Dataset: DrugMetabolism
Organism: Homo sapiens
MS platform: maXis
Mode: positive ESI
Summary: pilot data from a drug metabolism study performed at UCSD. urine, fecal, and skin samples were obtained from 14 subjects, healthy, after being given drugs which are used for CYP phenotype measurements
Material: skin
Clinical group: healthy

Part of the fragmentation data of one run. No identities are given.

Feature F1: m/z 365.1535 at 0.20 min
(84.0050, 93)
(173.0113, 55)
(198.9339, 90)
(199.9401, 62)
(207.9037, 100)
(232.8544, 50)
(250.9193, 50)
(251.8631, 64)
(255.9259, 55)
(276.9817, 50)
(293.9034, 71)
(294.9312, 48)
(299.0114, 52)
(300.8999, 50)
(313.9313, 48)
(313.9989, 52)
(316.8968, 74)
(325.8686, 83)
(331.2338, 55)
(334.2558, 67)
(339.0485, 62)
(341.0196, 48)
(341.2001, 79)
(341.3922, 79)
(349.9064, 57)
(351.9542, 52)
(354.9113, 64)
(360.0343, 50)

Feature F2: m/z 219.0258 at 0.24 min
(98.9088, 3)
(104.1157, 9)
(118.0839, 3)
(147.0722, 4)
(147.1087, 3)
(149.0123, 8)
(150.0072, 7)
(154.9940, 4)
(158.9522, 4)
(158.9905, 5)
(159.0470, 6)
(160.0370, 4)
(167.0256, 4)
(168.0106, 4)
(177.0063, 8)
(177.0604, 6)
(180.0375, 5)
(185.9660, 3)
(186.0353, 5)
(191.0396, 11)
(195.0089, 5)
(199.0573, 4)
(200.0477, 3)
(201.0457, 6)
(209.0463, 10)
(209.9636, 3)
(210.0589, 3)
(219.0262, 100)

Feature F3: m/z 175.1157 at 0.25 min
(112.0736, 15)
(113.0678, 11)
(114.0521, 3)
(115.0826, 4)
(116.0661, 7)
(130.0941, 7)
(158.0925, 4)
(159.0752, 68)
(160.0753, 3)
(175.1168, 100)

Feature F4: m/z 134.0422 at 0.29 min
(88.0347, 48)
(89.0352, 3)
(97.0213, 2)
(102.0203, 4)
(106.0086, 3)
(110.0675, 2)
(116.0319, 29)
(119.0151, 4)
(119.9272, 2)
(123.9542, 3)
(131.0175, 4)
(134.0420, 100)

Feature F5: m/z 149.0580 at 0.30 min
(84.0402, 51)
(85.0432, 4)
(102.0476, 18)
(103.0510, 5)
(105.0302, 25)
(106.0463, 5)
(117.0636, 4)
(119.9404, 4)
(121.0324, 5)
(122.8887, 5)
(127.0145, 6)
(130.0469, 43)
(131.0502, 14)
(131.9219, 3)
(132.1039, 12)
(137.0234, 6)
(141.8259, 4)
(149.0568, 100)

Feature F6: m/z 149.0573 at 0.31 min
(84.0362, 18)
(102.0521, 10)
(103.0583, 6)
(104.0474, 12)
(105.0291, 15)
(106.0467, 5)
(107.0210, 4)
(107.0791, 5)
(128.0208, 5)
(130.0244, 4)
(130.0465, 63)
(132.1011, 6)
(146.9938, 5)
(149.0562, 100)

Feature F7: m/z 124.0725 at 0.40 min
(91.0192, 8)
(124.0723, 100)

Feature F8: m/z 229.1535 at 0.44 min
(98.9823, 4)
(116.0640, 4)
(128.9327, 3)
(128.9503, 3)
(132.0984, 6)
(138.0603, 6)
(142.0472, 7)
(148.9728, 4)
(149.0575, 4)
(150.0641, 4)
(159.9666, 4)
(163.9396, 6)
(164.1038, 4)
(171.0592, 4)
(172.0375, 5)
(172.0710, 8)
(177.9833, 4)
(178.0666, 5)
(186.9565, 15)
(194.9849, 5)
(197.0536, 4)
(199.9593, 4)
(200.0594, 6)
(207.9572, 4)
(210.0821, 5)
(213.0857, 3)
(213.1262, 6)
(229.1556, 100)

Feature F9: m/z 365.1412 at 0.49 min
(123.0844, 4)
(156.0737, 10)
(161.0889, 4)
(183.1029, 7)
(186.0665, 4)
(187.1101, 4)
(192.1052, 4)
(197.1219, 5)
(202.1120, 4)
(207.0658, 3)
(217.0839, 3)
(234.0431, 4)
(243.0971, 6)
(249.0191, 4)
(249.0969, 6)
(264.9671, 4)
(269.0852, 6)
(275.0445, 6)
(303.0215, 4)
(307.9417, 3)
(336.0058, 6)
(361.0362, 3)
(363.3113, 4)
(365.1375, 100)

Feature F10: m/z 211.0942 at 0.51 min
(83.0203, 8)
(84.0390, 8)
(105.0296, 21)
(113.0545, 10)
(113.9587, 9)
(126.0539, 21)
(137.1292, 12)
(138.0514, 9)
(141.0568, 9)
(143.0167, 8)
(143.9847, 14)
(149.0578, 100)
(149.1183, 8)
(150.0616, 10)
(155.0262, 8)
(169.0447, 10)
(170.9928, 11)
(176.9815, 9)
(180.0718, 10)
(183.0731, 9)
(186.9859, 9)
(188.9860, 8)
(192.0738, 8)
(195.1314, 8)
(196.9806, 9)
(200.0036, 18)
(201.0480, 12)
(211.0919, 90)

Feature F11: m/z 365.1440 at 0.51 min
(133.0488, 67)
(143.0324, 45)
(159.1125, 43)
(164.9778, 55)
(165.0524, 45)
(165.9715, 45)
(179.0315, 55)
(183.1109, 43)
(185.9930, 48)
(186.0795, 69)
(189.1339, 50)
(191.0411, 81)
(197.0455, 48)
(201.0975, 88)
(233.0856, 57)
(247.0190, 45)
(247.0491, 100)
(250.9600, 52)
(251.1374, 60)
(267.0017, 48)
(284.9238, 67)
(301.8850, 86)
(305.0955, 69)
(308.0887, 45)
(319.1265, 45)
(337.0564, 52)
(343.1037, 86)
(361.0418, 86)

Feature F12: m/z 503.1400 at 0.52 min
(141.0903, 7)
(164.9156, 8)
(189.0503, 6)
(197.0455, 8)
(227.0707, 10)
(227.0976, 8)
(251.0763, 7)
(273.0343, 9)
(285.0319, 6)
(294.9891, 12)
(301.1437, 6)
(304.0104, 7)
(307.0178, 7)
(317.0914, 7)
(323.0018, 8)
(330.9783, 6)
(340.0736, 7)
(341.0362, 8)
(341.0883, 22)
(343.0344, 9)
(346.0665, 6)
(371.2004, 6)
(373.0632, 8)
(429.9457, 6)
(432.0617, 10)
(434.1137, 7)
(482.3151, 9)
(503.1372, 100)

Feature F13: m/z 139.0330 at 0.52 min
(78.9293, 4)
(95.0452, 8)
(97.9215, 4)
(121.0354, 3)
(137.0160, 8)
(139.0337, 100)

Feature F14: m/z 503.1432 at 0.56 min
(149.0573, 59)
(155.0087, 42)
(164.9273, 53)
(177.0110, 55)
(189.1194, 72)
(213.0150, 51)
(216.0359, 91)
(244.0596, 59)
(257.0580, 94)
(263.0474, 49)
(287.0402, 53)
(289.0480, 45)
(305.0528, 47)
(324.0691, 43)
(326.9463, 43)
(337.1069, 83)
(338.9798, 49)
(340.0831, 100)
(341.0870, 85)
(342.0952, 49)
(344.0189, 75)
(362.0130, 64)
(377.9929, 53)
(383.0148, 55)
(386.1184, 43)
(390.0589, 49)
(412.9919, 43)
(482.0269, 55)

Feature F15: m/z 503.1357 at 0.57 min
(157.0022, 7)
(174.0555, 6)
(210.9379, 8)
(227.0219, 7)
(240.0991, 7)
(289.9102, 9)
(309.9622, 7)
(311.0494, 7)
(322.9972, 6)
(326.9476, 10)
(327.0779, 7)
(329.0964, 6)
(340.0443, 9)
(340.0657, 9)
(341.0844, 77)
(347.0683, 6)
(357.1211, 5)
(359.0075, 10)
(361.0395, 6)
(364.1199, 6)
(366.8947, 6)
(368.9891, 6)
(379.9643, 7)
(399.0909, 6)
(425.2148, 6)
(429.0692, 7)
(446.0401, 5)
(503.1390, 100)

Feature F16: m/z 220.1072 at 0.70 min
(94.0625, 3)
(95.0562, 15)
(132.0798, 3)
(154.9417, 5)
(176.1160, 100)
(177.1195, 8)
(220.1100, 19)

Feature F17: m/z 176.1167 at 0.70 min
(116.0702, 7)
(128.9847, 8)
(132.0802, 10)
(133.9271, 6)
(139.0727, 13)
(141.0341, 10)
(153.0364, 10)
(154.9281, 7)
(155.0354, 6)
(156.9464, 9)
(157.0852, 19)
(157.9999, 6)
(159.0765, 7)
(161.0568, 8)
(176.1163, 100)

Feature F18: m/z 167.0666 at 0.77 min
(84.9556, 20)
(102.9665, 4)
(105.0298, 5)
(109.0186, 6)
(120.0785, 11)
(125.0590, 5)
(125.9845, 5)
(138.0737, 4)
(141.0856, 5)
(144.9583, 4)
(152.0401, 6)
(162.0034, 7)
(167.0671, 100)

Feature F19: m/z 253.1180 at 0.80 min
(120.0673, 6)
(129.0600, 3)
(139.0466, 23)
(163.0018, 5)
(179.0683, 5)
(184.0481, 5)
(191.0210, 4)
(194.0868, 3)
(200.0099, 4)
(211.0781, 5)
(213.0410, 6)
(235.0698, 4)
(235.1117, 7)
(253.1202, 100)

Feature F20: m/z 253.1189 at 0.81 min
(97.0565, 3)
(99.9723, 3)
(113.9554, 3)
(121.0467, 6)
(122.0378, 2)
(128.9442, 4)
(139.0470, 26)
(148.0688, 3)
(148.9654, 3)
(149.0568, 3)
(192.9968, 4)
(205.0609, 4)
(207.0175, 3)
(212.8733, 2)
(213.9224, 3)
(231.9446, 5)
(233.1017, 3)
(234.1349, 5)
(235.0669, 3)
(249.0269, 2)
(250.0531, 3)
(251.1352, 5)
(253.1202, 100)

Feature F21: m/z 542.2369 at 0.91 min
(206.1346, 3)
(225.1026, 3)
(228.1198, 17)
(229.1519, 5)
(260.0613, 4)
(283.0230, 3)
(297.8236, 4)
(337.1053, 100)
(338.1093, 26)
(370.0840, 4)
(415.0579, 4)
(434.5052, 3)
(444.9656, 3)
(483.0686, 3)
(526.2037, 4)

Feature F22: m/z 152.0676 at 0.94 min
(82.0620, 4)
(110.0583, 14)
(111.0632, 5)
(134.0661, 3)
(150.0888, 4)
(152.0680, 100)

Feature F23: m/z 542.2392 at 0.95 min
(228.1182, 14)
(337.1054, 100)
(338.1107, 17)
(405.1349, 4)
(461.0546, 3)

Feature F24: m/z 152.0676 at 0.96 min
(106.0745, 5)
(107.9569, 2)
(109.0282, 5)
(110.0387, 2)
(110.0579, 11)
(112.0071, 2)
(122.0898, 3)
(134.9459, 2)
(139.0450, 3)
(140.9491, 4)
(152.0687, 100)

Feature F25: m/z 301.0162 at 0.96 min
(113.0912, 4)
(140.0211, 5)
(159.0787, 5)
(185.0799, 17)
(186.0855, 24)
(187.1015, 3)
(189.0033, 5)
(205.0219, 3)
(209.8842, 3)
(212.1460, 5)
(215.0242, 3)
(221.0601, 100)
(222.0670, 10)
(223.0555, 34)
(225.1079, 4)
(255.0970, 3)
(273.0680, 3)
(301.0180, 9)

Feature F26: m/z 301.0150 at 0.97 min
(102.9446, 3)
(157.0801, 6)
(185.0803, 8)
(186.0892, 27)
(186.1206, 3)
(204.0310, 3)
(212.0667, 3)
(220.9718, 4)
(221.0572, 100)
(222.0611, 14)
(223.0566, 23)
(225.1108, 4)
(254.1962, 4)
(267.0375, 5)
(272.0625, 5)
(301.0147, 9)

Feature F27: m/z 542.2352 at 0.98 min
(98.0353, 4)
(228.1194, 16)
(245.0966, 3)
(337.1066, 100)
(338.1077, 17)
(526.9925, 3)

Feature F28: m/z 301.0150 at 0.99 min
(157.0813, 6)
(185.0802, 5)
(186.0902, 20)
(187.0910, 4)
(221.0578, 100)
(222.0613, 21)
(223.0559, 13)

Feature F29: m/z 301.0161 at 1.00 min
(157.0796, 13)
(185.0872, 6)
(186.0899, 36)
(204.0241, 3)
(204.0542, 3)
(221.0577, 100)
(222.0605, 17)
(223.0572, 19)
(241.1129, 3)
(280.9629, 4)
(294.1298, 4)
(301.0139, 24)

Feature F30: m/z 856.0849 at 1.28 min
(159.1502, 14)
(225.0634, 7)
(233.0792, 55)
(234.0827, 10)
(235.0566, 100)
(236.0643, 20)
(237.0754, 6)
(334.0905, 9)
(407.4031, 7)
(407.8923, 7)
(418.9813, 7)
(436.5364, 7)
(437.0308, 5)
(476.9440, 7)
(512.4694, 9)
(530.8674, 5)
(556.3361, 6)
(565.4108, 7)
(585.9883, 6)
(622.0371, 5)
(623.8964, 7)
(634.9390, 6)
(644.0058, 43)
(646.1121, 6)
(663.0261, 6)
(682.9365, 9)
(721.8228, 6)
(808.4998, 8)

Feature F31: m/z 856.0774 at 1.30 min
(127.0524, 3)
(185.1063, 3)
(209.0815, 4)
(233.0773, 34)
(234.0846, 3)
(235.0573, 100)
(236.0643, 9)
(275.0523, 3)
(391.8685, 4)
(411.9420, 4)
(466.4457, 5)
(509.7270, 3)
(517.9628, 4)
(542.4924, 5)
(593.8551, 5)
(601.0582, 6)
(622.0280, 3)
(634.9219, 3)
(639.8745, 5)
(640.8089, 3)
(644.0107, 29)
(645.0059, 10)
(670.9874, 4)
(701.9390, 3)
(751.9938, 3)
(768.0339, 3)

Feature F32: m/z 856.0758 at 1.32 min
(157.0446, 3)
(233.0383, 4)
(233.0777, 40)
(235.0575, 100)
(235.2500, 7)
(236.0606, 8)
(237.0840, 3)
(482.0048, 5)
(486.9376, 5)
(609.9305, 6)
(613.4840, 4)
(626.9789, 4)
(643.0029, 4)
(644.0123, 43)
(644.9001, 3)
(645.0106, 11)
(645.0634, 4)
(688.6003, 4)
(691.9569, 3)
(701.9749, 3)
(715.9588, 3)
(737.6355, 3)
(774.9274, 4)
(793.0546, 3)
(815.8094, 5)

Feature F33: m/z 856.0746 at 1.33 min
(233.0422, 7)
(233.0761, 33)
(235.0554, 100)
(236.0643, 24)
(237.0688, 6)
(239.0772, 4)
(245.9669, 3)
(425.8043, 4)
(519.4000, 3)
(541.9124, 3)
(549.9079, 4)
(562.7951, 4)
(572.9081, 4)
(578.8837, 4)
(582.0370, 5)
(600.8287, 5)
(612.8974, 4)
(621.8184, 4)
(644.0141, 61)
(644.0900, 6)
(645.0135, 12)
(682.9933, 7)
(690.3730, 4)
(759.0931, 5)
(764.0637, 4)
(779.9182, 4)
(788.8729, 4)
(796.0463, 5)

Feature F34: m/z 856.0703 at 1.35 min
(188.0722, 3)
(233.0767, 31)
(235.0566, 100)
(236.0614, 6)
(253.0686, 4)
(276.1346, 4)
(337.1069, 4)
(416.5000, 4)
(466.4486, 4)
(479.7198, 4)
(492.9015, 4)
(494.9196, 4)
(562.0070, 4)
(572.4779, 4)
(604.8225, 4)
(621.9835, 4)
(622.0388, 4)
(643.0087, 5)
(644.0097, 45)
(645.0075, 11)
(646.0121, 3)
(651.9510, 3)
(681.9931, 6)
(711.0800, 3)
(800.8966, 4)
(816.9628, 4)

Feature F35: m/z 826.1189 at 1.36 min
(106.0341, 4)
(187.1761, 5)
(188.0677, 15)
(189.0645, 4)
(205.0951, 25)
(206.1028, 4)
(206.9636, 5)
(207.0973, 4)
(211.0949, 4)
(225.9295, 5)
(249.0491, 4)
(249.0717, 5)
(255.1084, 4)
(287.9590, 4)
(296.8680, 5)
(361.9879, 7)
(482.9512, 4)
(540.0015, 8)
(551.1113, 4)
(568.9727, 5)
(605.9336, 5)
(622.0270, 100)
(623.0359, 15)
(624.0326, 6)
(682.9541, 5)
(684.7874, 4)
(698.3407, 6)
(803.0576, 5)

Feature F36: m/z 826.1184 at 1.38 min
(130.0617, 4)
(188.0693, 14)
(205.0973, 21)
(268.9998, 4)
(289.9402, 5)
(420.4910, 3)
(468.8906, 3)
(595.0108, 3)
(621.0666, 3)
(622.0280, 100)
(622.1173, 4)
(622.9748, 3)
(623.0256, 14)
(624.0283, 6)
(645.0571, 3)
(695.9340, 4)
(763.7597, 4)
(776.7830, 5)

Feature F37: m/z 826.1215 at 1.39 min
(188.0705, 24)
(189.0681, 4)
(205.0958, 11)
(206.0951, 6)
(213.0688, 3)
(553.7853, 3)
(616.0350, 3)
(622.0287, 100)
(623.0287, 18)
(644.0209, 4)

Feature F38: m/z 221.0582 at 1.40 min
(83.0438, 8)
(108.0637, 6)
(111.0751, 7)
(143.0286, 6)
(179.0013, 5)
(180.9786, 7)
(184.0549, 7)
(186.0863, 9)
(193.9919, 7)
(197.9248, 6)
(202.0568, 12)
(203.1969, 10)
(214.9304, 7)
(221.0613, 100)

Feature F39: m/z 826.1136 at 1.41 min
(144.0766, 4)
(175.1090, 4)
(188.0661, 16)
(205.0972, 32)
(206.1021, 10)
(209.0680, 3)
(248.0595, 4)
(287.9412, 3)
(413.9757, 3)
(414.9412, 3)
(430.8847, 4)
(475.9919, 4)
(619.8835, 3)
(622.0270, 100)
(623.0327, 15)
(624.0253, 6)
(641.5005, 4)
(644.0012, 5)
(649.5430, 5)
(685.7949, 4)
(709.8196, 4)
(716.3669, 3)

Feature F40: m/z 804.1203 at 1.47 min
(165.0853, 3)
(182.1465, 4)
(183.0975, 100)
(184.0756, 4)
(184.1012, 15)
(246.9181, 5)
(300.9525, 4)
(308.9518, 4)
(519.4466, 5)
(523.0323, 4)
(531.3398, 3)
(545.2952, 4)
(547.9987, 5)
(565.1846, 3)
(583.9183, 4)
(619.0940, 3)
(622.0215, 4)
(622.0546, 3)
(633.1339, 3)
(640.2464, 4)
(644.0140, 22)
(644.0739, 4)
(656.1293, 4)
(670.1931, 4)
(699.8711, 4)
(707.6090, 4)
(718.9139, 4)
(736.1049, 4)

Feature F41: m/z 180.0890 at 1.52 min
(99.0397, 4)
(125.0921, 10)
(133.0219, 5)
(135.0523, 4)
(143.1025, 5)
(150.0757, 5)
(157.9700, 4)
(162.0794, 6)
(171.0831, 100)
(180.0891, 65)

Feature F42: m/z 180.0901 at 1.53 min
(96.0489, 3)
(107.0770, 3)
(109.0355, 3)
(114.9993, 3)
(116.9559, 3)
(125.0952, 5)
(130.9675, 3)
(139.9240, 3)
(143.1018, 6)
(144.0576, 3)
(147.0294, 3)
(150.0594, 4)
(153.0748, 4)
(159.0310, 3)
(162.0798, 8)
(163.0015, 4)
(169.0504, 3)
(171.0144, 3)
(171.0838, 86)
(172.0854, 5)
(180.0884, 100)

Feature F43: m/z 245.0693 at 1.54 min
(90.9432, 7)
(121.0998, 8)
(128.9420, 11)
(128.9814, 7)
(138.0339, 11)
(143.0993, 8)
(149.0480, 8)
(181.0542, 32)
(182.0570, 8)
(183.2184, 7)
(184.1011, 6)
(189.1254, 8)
(199.0653, 34)
(203.9736, 6)
(206.0887, 8)
(217.0764, 100)
(218.0694, 8)
(221.9199, 7)
(228.1228, 7)
(235.0598, 7)
(235.0852, 11)
(236.0925, 6)
(245.0683, 78)

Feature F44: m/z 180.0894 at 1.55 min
(83.0446, 6)
(127.0509, 4)
(143.1034, 7)
(144.0634, 4)
(145.0160, 4)
(146.0584, 4)
(162.0892, 10)
(171.0833, 100)
(180.0890, 64)

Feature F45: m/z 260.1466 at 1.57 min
(84.0865, 7)
(100.0324, 8)
(107.0825, 5)
(125.0908, 21)
(131.9492, 7)
(132.0976, 21)
(143.1041, 100)
(151.0665, 7)
(151.1417, 5)
(158.9768, 8)
(162.0812, 15)
(167.9697, 8)
(170.9742, 7)
(171.0848, 82)
(176.9832, 8)
(180.0891, 73)
(188.9841, 11)
(189.9917, 8)
(199.0038, 8)
(199.0647, 11)
(200.9797, 7)
(211.9905, 6)
(217.0793, 21)
(229.9610, 10)
(235.0758, 10)
(242.0345, 7)
(243.0361, 21)
(255.9291, 8)

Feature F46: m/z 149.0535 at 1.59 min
(84.0390, 5)
(90.9479, 4)
(105.0292, 6)
(130.0079, 5)
(130.1541, 6)
(138.0596, 12)
(139.0565, 11)
(149.0575, 100)

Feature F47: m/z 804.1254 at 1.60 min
(181.0798, 4)
(183.0984, 100)
(184.1023, 15)
(622.0215, 3)
(644.0105, 18)
(649.0891, 3)

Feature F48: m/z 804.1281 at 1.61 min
(183.0979, 100)
(184.0992, 14)
(185.0992, 5)
(644.0078, 11)

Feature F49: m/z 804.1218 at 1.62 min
(183.0983, 100)
(184.0995, 11)
(644.0099, 19)
(645.0187, 3)

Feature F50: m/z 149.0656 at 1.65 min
(105.0314, 100)
(105.9588, 65)
(106.0393, 37)
(139.0145, 41)

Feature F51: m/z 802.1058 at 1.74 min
(165.0851, 6)
(181.0436, 7)
(181.0817, 100)
(182.0851, 18)
(183.0552, 10)
(183.0984, 82)
(184.1043, 11)
(233.0740, 5)
(267.1519, 5)
(365.1380, 6)
(479.1029, 6)
(566.4639, 7)
(577.0167, 5)
(593.4293, 5)
(605.8355, 7)
(610.8314, 7)
(618.0166, 8)
(621.9078, 6)
(643.9728, 7)
(644.0134, 27)
(649.8798, 6)
(656.4470, 5)
(678.9152, 6)
(699.4510, 5)
(699.7512, 6)
(743.4604, 5)
(759.9146, 5)
(765.2385, 7)
